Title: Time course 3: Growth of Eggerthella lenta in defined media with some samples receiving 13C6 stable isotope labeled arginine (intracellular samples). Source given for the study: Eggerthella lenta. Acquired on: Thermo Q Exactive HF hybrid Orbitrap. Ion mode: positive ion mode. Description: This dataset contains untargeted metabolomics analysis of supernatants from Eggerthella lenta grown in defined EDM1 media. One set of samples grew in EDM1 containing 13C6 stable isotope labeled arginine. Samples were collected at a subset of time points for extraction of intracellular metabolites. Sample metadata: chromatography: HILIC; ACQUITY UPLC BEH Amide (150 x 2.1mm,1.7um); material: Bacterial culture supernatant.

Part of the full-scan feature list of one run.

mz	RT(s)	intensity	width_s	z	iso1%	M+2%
196.1188	180	6.8e4	65	-	-	-
214.1259	180	6.1e4	4	-	-	-
182.9394	180	6.1e4	13	-	-	-
214.0557	180	5.7e4	14	-	-	-
183.0020	180	5.2e4	5	-	-	-
271.2746	181	7.9e4	5	-	-	-
302.9161	181	4.2e4	12	-	-	-
146.1177	181	7.9e4	5	-	-	-
143.0897	181	6.8e4	35	-	-	-
182.9988	182	6.9e4	11	-	-	-
214.1189	182	6.7e4	4	-	-	-
140.9667	182	6.5e4	10	-	-	-
99.9692	182	4.9e4	6	-	-	-
394.3526	182	4.5e4	27	-	-	-
197.1681	182	1.0e5	9	-	-	-
60.0446	183	4.9e5	8	-	-	-
192.0692	183	7.3e4	7	-	-	-
217.0979	184	7.4e4	11	-	-	-
214.1294	184	5.0e4	3	-	-	-
287.0147	184	7.9e4	10	-	-	-
198.1741	184	6.1e4	4	-	-	-
243.0250	184	4.6e4	5	-	-	-
300.2021	184	4.3e4	38	-	-	-
61.0399	185	5.1e5	3	-	-	-
99.0136	185	6.2e4	11	-	-	-
197.1674	185	9.3e4	4	-	-	-
99.9692	186	5.8e4	6	-	-	-
482.4058	186	4.3e4	4	-	-	-
432.2383	186	4.3e4	17	-	-	-
140.9666	187	4.8e4	4	-	-	-
201.9762	187	5.9e4	51	-	-	-
258.8860	187	5.2e4	44	-	-	-
61.0399	188	5.6e5	4	-	-	-
60.0446	188	4.7e5	19	-	-	-
214.1446	188	2.5e5	5	-	-	-
214.0290	188	2.0e5	4	-	-	-
110.5218	188	6.3e4	9	-	-	-
228.2322	188	5.2e4	26	-	-	-
77.0390	188	6.3e5	20	-	-	-
214.1486	188	2.9e5	15	-	-	-
141.9526	188	2.4e5	33	-	-	-
115.9642	188	1.1e5	4	-	-	-
144.9890	188	7.2e4	9	-	-	-
196.2214	188	6.9e4	15	-	-	-
141.9900	188	6.9e4	17	-	-	-
146.0272	188	5.4e4	28	-	-	-
156.1385	188	4.3e4	17	-	-	-
182.1539	188	4.2e4	5	-	-	-
183.0321	189	5.0e4	13	-	-	-
202.0902	190	1.2e5	9	-	-	-
233.1219	190	5.7e4	27	-	-	-
141.9915	190	4.7e4	6	-	-	-
227.2196	190	4.3e4	30	-	-	-
213.9745	190	4.1e4	15	-	-	-
198.1769	190	2.9e5	30	-	-	-
214.0671	190	2.0e5	7	-	-	-
182.9947	190	1.7e5	13	-	-	-
196.1501	190	5.7e4	4	-	-	-
99.0138	191	7.9e4	11	-	-	-
214.1255	191	7.8e4	4	-	-	-
228.0081	191	4.8e4	17	-	-	-
198.1958	191	8.4e4	14	-	-	-
141.9275	191	6.3e4	61	-	-	-
106.0500	191	4.3e4	29	-	-	-
184.5399	193	5.0e4	21	-	-	-
198.1768	193	2.8e5	8	-	-	-
182.9701	193	5.0e4	11	-	-	-
407.8229	193	4.9e4	15	-	-	-
232.1133	194	4.5e4	11	-	-	-
214.0290	194	1.7e5	4	-	-	-
214.1225	196	7.6e4	2	-	-	-
183.0300	196	6.6e4	26	-	-	-
215.1047	197	9.4e4	8	-	-	-
213.2126	197	1.4e5	4	-	-	-
197.1678	197	1.2e5	14	-	-	-
220.1181	198	7.9e4	7	-	-	-
313.9291	198	4.2e4	26	-	-	-
214.1088	199	2.9e5	6	-	-	-
196.1615	199	2.6e5	39	-	-	-
141.9535	199	2.1e5	14	-	-	-
214.0636	199	1.5e5	7	-	-	-
158.1541	199	1.2e5	156	-	-	-
183.9849	199	9.3e4	14	-	-	-
214.1201	199	9.2e4	20	-	-	-
196.1875	199	6.9e4	9	-	-	-
214.0355	200	1.7e5	5	-	-	-
196.1560	200	1.1e5	38	-	-	-
363.7900	200	4.6e4	6	-	-	-
142.0039	200	1.5e5	4	-	-	-
74.0990	200	5.2e4	5	-	-	-
183.0018	200	5.1e4	9	-	-	-
196.1804	201	2.1e5	17	-	-	-
111.0203	201	1.7e5	39	-	-	-
215.1051	201	1.1e5	7	-	-	-
152.0707	201	8.9e4	27	-	-	-
144.9877	201	6.1e4	8	-	-	-
233.1219	201	5.1e4	5	-	-	-
230.2476	201	4.8e4	20	-	-	-
210.1849	201	4.4e4	12	-	-	-
182.9981	202	5.9e4	9	-	-	-
214.1456	202	2.8e5	7	-	-	-
214.1120	202	2.6e5	5	-	-	-
182.9757	202	1.6e5	40	-	-	-
141.9892	202	6.4e4	22	-	-	-
97.9652	202	4.2e4	3	-	-	-
144.9755	203	6.8e4	7	-	-	-
171.0845	203	1.5e5	23	-	-	-
115.9642	203	1.1e5	20	-	-	-
214.0570	203	7.2e4	3	-	-	-
214.2112	203	4.1e4	9	-	-	-
214.1309	204	4.5e4	9	-	-	-
182.9699	204	5.8e4	15	-	-	-
193.1055	205	4.1e4	12	-	-	-
214.0326	206	2.9e5	20	1	12	-
214.0603	206	1.2e5	5	-	-	-
144.9885	206	7.9e4	23	-	-	-
214.1155	206	1.6e5	16	-	-	-
226.0124	206	9.8e4	13	-	-	-
214.1226	206	8.2e4	5	-	-	-
196.1520	206	7.8e4	20	-	-	-
103.1312	206	6.1e4	19	-	-	-
157.0973	206	5.8e4	9	-	-	-
182.9396	206	5.2e4	39	-	-	-
143.1180	206	4.3e4	80	-	-	-
61.0399	207	6.0e5	29	-	-	-
92.0370	207	2.6e5	30	-	-	-
141.9653	207	1.9e5	37	-	-	-
182.9948	207	1.7e5	18	-	-	-
141.9534	207	1.7e5	5	-	-	-
215.1052	207	1.1e5	3	-	-	-
156.1385	207	1.0e5	18	-	-	-
197.1677	207	1.0e5	14	-	-	-
96.0445	207	7.7e4	31	-	-	-
214.0533	207	7.5e4	11	-	-	-
144.9760	207	6.8e4	10	-	-	-
432.2384	207	4.9e4	18	-	-	-
355.8768	207	4.8e4	18	-	-	-
223.0544	207	4.2e4	3	-	-	-
96.9611	208	1.0e5	14	-	-	-
140.9668	208	5.6e4	8	-	-	-
176.0740	208	4.5e4	8	-	-	-
185.1655	208	4.3e4	30	-	-	-
313.1434	209	4.3e4	21	-	-	-
182.9775	209	1.6e5	5	-	-	-
97.9719	210	7.0e4	11	-	-	-
196.1206	210	6.8e4	7	-	-	-
230.2476	210	4.4e4	5	-	-	-
100.0393	210	4.3e4	51	-	-	-
77.0390	211	5.6e5	8	1	8	-
198.1769	211	3.0e5	14	-	-	-
215.1051	211	7.9e4	3	-	-	-
213.2077	211	7.1e4	8	-	-	-
99.9693	211	4.9e4	14	-	-	-
343.2120	211	4.5e4	47	-	-	-
100.9321	211	2.3e5	17	-	-	-
214.0636	211	1.4e5	7	-	-	-
214.9770	211	7.7e4	8	-	-	-
99.0137	211	6.0e4	5	-	-	-
80.0496	211	4.6e4	43	-	-	-
187.9813	211	4.3e4	16	-	-	-
165.1138	211	4.3e4	36	-	-	-
197.1676	212	1.1e5	18	-	-	-
206.1542	212	7.2e4	7	-	-	-
196.1872	212	6.0e4	11	-	-	-
182.9710	212	5.9e4	24	-	-	-
137.1075	212	4.6e4	9	-	-	-
77.0390	213	6.1e5	7	-	-	-
142.0040	213	1.8e5	16	-	-	-
214.1190	213	1.3e5	7	-	-	-
215.1047	213	9.9e4	3	-	-	-
214.0567	213	9.8e4	5	-	-	-
214.1231	213	7.9e4	5	-	-	-
223.0544	213	4.7e4	10	-	-	-
99.9691	213	4.1e4	3	-	-	-
214.1483	214	3.4e5	13	-	-	-
142.9913	214	2.5e5	12	-	-	-
214.0359	214	1.6e5	6	-	-	-
140.9667	214	5.5e4	14	-	-	-
121.0649	214	4.9e4	14	-	-	-
158.0349	214	4.5e4	10	-	-	-
234.1152	215	6.8e4	45	-	-	-
218.1536	215	5.8e4	139	-	-	-
183.0317	215	5.3e4	11	-	-	-
152.1071	216	3.0e5	9	1	11	-
150.0551	216	2.8e5	7	1	10	-
84.0809	216	1.4e5	43	-	-	-
212.1030	216	1.2e5	7	-	-	-
198.1959	216	9.9e4	31	-	-	-
141.9696	216	6.2e4	16	-	-	-
214.1361	216	5.3e4	4	-	-	-
99.9692	216	4.3e4	5	-	-	-
107.0493	216	4.2e4	5	-	-	-
196.1804	216	2.3e5	90	-	-	-
182.9951	216	1.7e5	23	-	-	-
144.9889	216	8.2e4	18	-	-	-
74.0990	216	7.0e4	3	-	-	-
141.9535	217	2.3e5	6	-	-	-
182.9777	217	1.9e5	14	-	-	-
97.9652	217	4.9e4	12	-	-	-
196.1521	217	6.0e4	6	-	-	-
214.0604	219	9.2e4	10	-	-	-
214.1190	220	6.5e4	5	-	-	-
253.1915	220	9.6e4	8	-	-	-
338.3420	220	6.6e4	80	-	-	-
214.0534	220	4.8e4	4	-	-	-
214.1290	220	4.6e4	5	-	-	-
77.0390	221	5.5e5	5	-	-	-
196.2222	221	5.5e4	3	-	-	-
144.9754	221	5.3e4	11	-	-	-
178.1230	221	4.3e4	11	-	-	-
215.1049	222	1.0e5	6	-	-	-
99.0137	222	5.1e4	6	-	-	-
100.5101	223	8.0e4	11	-	-	-
214.1232	223	7.3e4	8	-	-	-
61.0399	224	5.4e5	14	-	-	-
182.9983	224	5.5e4	7	-	-	-
214.0286	224	1.8e5	5	-	-	-
394.3526	224	4.6e4	42	-	-	-
200.0746	224	4.3e4	6	-	-	-
260.1511	224	4.2e4	8	-	-	-
87.0918	225	4.5e5	120	-	-	-
198.1769	225	3.0e5	20	-	-	-
214.1460	225	2.9e5	15	-	-	-
100.9321	225	2.0e5	30	-	-	-
159.1211	225	1.9e5	235	-	-	-
228.1966	225	1.8e5	16	-	-	-
214.0357	225	1.7e5	6	-	-	-
96.9611	225	1.1e5	35	-	-	-
331.9158	225	6.5e4	13	-	-	-
438.3791	225	5.2e4	47	-	-	-
213.9739	225	4.9e4	34	-	-	-
194.1181	225	4.3e4	35	-	-	-
196.1560	226	1.1e5	17	-	-	-
115.9642	226	9.8e4	39	-	-	-
270.0540	226	7.3e4	8	-	-	-
182.9729	226	6.9e4	8	-	-	-
232.1134	226	4.5e4	5	-	-	-
214.1514	226	1.0e5	8	-	-	-
197.1683	226	9.8e4	15	-	-	-
196.1213	226	6.7e4	5	-	-	-
118.1228	228	7.2e5	8	1	7	-
196.1892	228	4.2e4	9	-	-	-
175.1079	228	2.1e5	8	-	-	-
214.0400	228	4.5e4	3	-	-	-
99.0137	228	4.3e4	5	-	-	-
460.2697	228	4.1e4	52	-	-	-
214.1156	229	1.3e5	10	-	-	-
214.0605	229	8.4e4	5	-	-	-
144.9889	230	6.4e4	12	-	-	-
197.1676	231	1.1e5	4	-	-	-
184.9895	231	8.7e4	12	-	-	-
198.1962	231	8.5e4	10	-	-	-
226.0130	231	7.8e4	4	-	-	-
196.1518	231	7.4e4	11	-	-	-
246.2427	231	4.4e4	7	-	-	-
159.0267	231	4.3e4	20	-	-	-
196.1867	232	6.4e4	17	-	-	-
151.0966	232	5.2e4	8	-	-	-
214.2044	232	4.5e4	37	-	-	-
99.9692	232	4.3e4	8	-	-	-
215.1041	234	1.0e5	10	-	-	-
188.1287	234	7.0e4	11	-	-	-
215.1088	234	5.9e4	13	-	-	-
214.0564	234	4.8e4	12	-	-	-
88.1122	235	4.8e5	12	1	7	-
183.9849	235	9.0e4	10	-	-	-
197.1687	235	8.3e4	2	-	-	-
228.2323	235	5.4e4	8	-	-	-
144.9756	235	4.7e4	3	-	-	-
78.0422	236	4.6e4	24	-	-	-
214.2112	236	4.6e4	10	-	-	-
99.0137	237	6.6e4	8	-	-	-
108.5176	237	5.4e4	5	-	-	-
260.1511	237	4.3e4	2	-	-	-
281.9733	238	9.1e4	11	-	-	-
154.0864	238	8.8e4	10	-	-	-
77.0390	238	6.1e5	11	-	-	-
214.1495	238	2.4e5	4	-	-	-
142.0040	238	1.9e5	17	-	-	-
144.9889	238	6.0e4	7	-	-	-
99.9692	238	4.2e4	14	-	-	-
202.1434	239	6.9e4	7	-	-	-
196.1203	239	6.5e4	10	-	-	-
214.0634	240	9.7e4	13	-	-	-
214.0703	240	3.4e5	5	-	-	-
196.1516	240	7.5e4	10	-	-	-
97.0761	241	7.4e4	10	-	-	-
184.9895	241	6.2e4	4	-	-	-
223.0543	241	5.0e4	7	-	-	-
190.1433	241	4.3e4	7	-	-	-
214.1310	242	7.1e4	5	-	-	-
200.0744	242	4.9e4	28	-	-	-
182.9759	243	1.3e5	15	-	-	-
214.0672	244	2.1e5	8	-	-	-
158.0194	244	4.9e4	6	-	-	-
214.1087	245	3.2e5	8	-	-	-
182.9712	245	5.1e4	12	-	-	-
214.0303	245	2.8e5	11	-	-	-
196.1862	245	7.2e4	10	-	-	-
141.9695	245	5.0e4	10	-	-	-
194.1181	245	4.9e4	16	-	-	-
268.1395	245	4.4e4	14	-	-	-
140.9667	246	4.7e4	18	-	-	-
77.0389	247	5.7e5	7	-	-	-
61.0399	247	5.5e5	13	-	-	-
213.2126	247	1.4e5	4	-	-	-
154.1227	247	4.5e4	17	-	-	-
144.1021	247	5.9e5	257	-	-	-
114.1279	247	2.6e5	11	-	-	-
141.9521	247	1.7e5	16	-	-	-
182.9756	247	1.5e5	13	-	-	-
215.1043	247	1.1e5	3	-	-	-
197.1678	247	1.1e5	19	-	-	-
184.1336	247	5.2e4	11	-	-	-
144.9755	247	4.3e4	6	-	-	-
214.2045	247	4.3e4	8	-	-	-
214.0518	248	6.0e4	21	-	-	-
227.2195	248	5.9e4	7	-	-	-
98.5121	249	6.8e5	17	-	-	-
86.0601	249	6.4e5	2	-	-	-
77.0389	250	6.0e5	4	-	-	-
117.0660	251	1.5e5	7	-	-	-
182.9777	251	1.3e5	6	-	-	-
239.1756	252	4.3e5	8	1	16	-
192.1020	252	2.5e5	191	-	-	-
242.0227	252	2.3e5	5	-	-	-
187.1267	252	2.0e5	349	-	-	-
141.9535	252	1.6e5	9	-	-	-
216.9060	252	1.3e5	6	-	-	-
96.9610	252	1.1e5	8	-	-	-
112.1122	252	8.4e4	104	-	-	-
198.1740	252	5.6e4	5	-	-	-
144.0810	252	4.8e4	34	-	-	-
99.0136	252	4.8e4	11	-	-	-
140.9666	252	4.7e4	10	-	-	-
346.9262	252	4.6e4	4	-	-	-
214.0569	252	6.3e4	4	-	-	-
129.0660	252	6.2e4	5	-	-	-
214.0450	252	4.2e4	5	-	-	-
182.9981	253	7.3e4	16	-	-	-
99.9691	253	4.4e4	17	-	-	-
61.0399	253	5.6e5	10	-	-	-
218.9033	253	9.8e4	6	-	-	-
214.2115	253	4.6e4	8	-	-	-
215.1047	255	1.0e5	5	-	-	-
331.2053	255	9.9e4	16	-	-	-
159.0267	255	4.2e4	26	-	-	-
142.0040	255	1.5e5	16	-	-	-
196.1559	255	1.1e5	21	-	-	-
196.1882	255	5.2e4	10	-	-	-
313.1434	255	4.8e4	13	-	-	-
434.8222	255	4.4e4	13	-	-	-
197.1673	256	9.5e4	5	-	-	-
214.9766	256	7.5e4	7	-	-	-
130.0864	257	3.3e5	11	-	-	-
214.1487	257	3.0e5	16	-	-	-
139.0504	257	1.4e5	66	-	-	-
239.1494	257	8.1e4	62	-	-	-
141.9897	257	6.5e4	16	-	-	-
151.0966	257	6.5e4	18	-	-	-
213.9749	257	4.4e4	12	-	-	-
144.9626	257	4.3e4	14	-	-	-
215.1049	258	1.1e5	5	-	-	-
69.0449	258	1.0e5	8	-	-	-
144.9878	258	5.1e4	23	-	-	-
538.7231	259	7.7e4	18	-	-	-
244.8668	259	6.7e4	30	-	-	-
99.9481	259	5.1e4	44	-	-	-
185.1655	259	4.6e4	20	-	-	-
214.0633	259	1.3e5	6	-	-	-
197.1675	259	1.0e5	5	-	-	-
214.0570	259	9.8e4	8	-	-	-
214.1291	259	6.7e4	4	-	-	-
140.9666	259	4.3e4	7	-	-	-
192.0479	260	7.2e4	6	-	-	-
182.9694	260	5.8e4	13	-	-	-
214.0533	260	6.6e4	11	-	-	-
213.9698	260	4.5e4	8	-	-	-
72.0809	261	6.4e5	3	-	-	-
196.1615	261	2.3e5	20	-	-	-
464.7231	261	5.8e4	28	-	-	-
60.0576	261	5.4e4	8	-	-	-
200.0747	261	4.8e4	9	-	-	-
226.0539	261	4.5e4	9	-	-	-
110.5218	261	4.2e4	12	-	-	-
214.0330	262	3.1e5	12	1	11	-
214.1191	262	1.0e5	17	-	-	-
141.9275	263	7.2e4	41	-	-	-
182.9398	263	5.9e4	33	-	-	-
206.0668	263	4.3e4	30	-	-	-
100.9321	264	2.5e5	52	-	-	-
327.9188	264	1.0e5	28	-	-	-
121.0398	264	8.2e4	5	-	-	-
60.0568	264	5.4e4	9	-	-	-
183.0325	264	4.7e4	11	-	-	-
394.3527	264	4.3e4	11	-	-	-
180.1501	264	4.2e4	10	-	-	-
98.9614	264	2.1e5	29	-	-	-
213.2128	264	1.4e5	13	-	-	-
214.9720	264	1.4e5	11	-	-	-
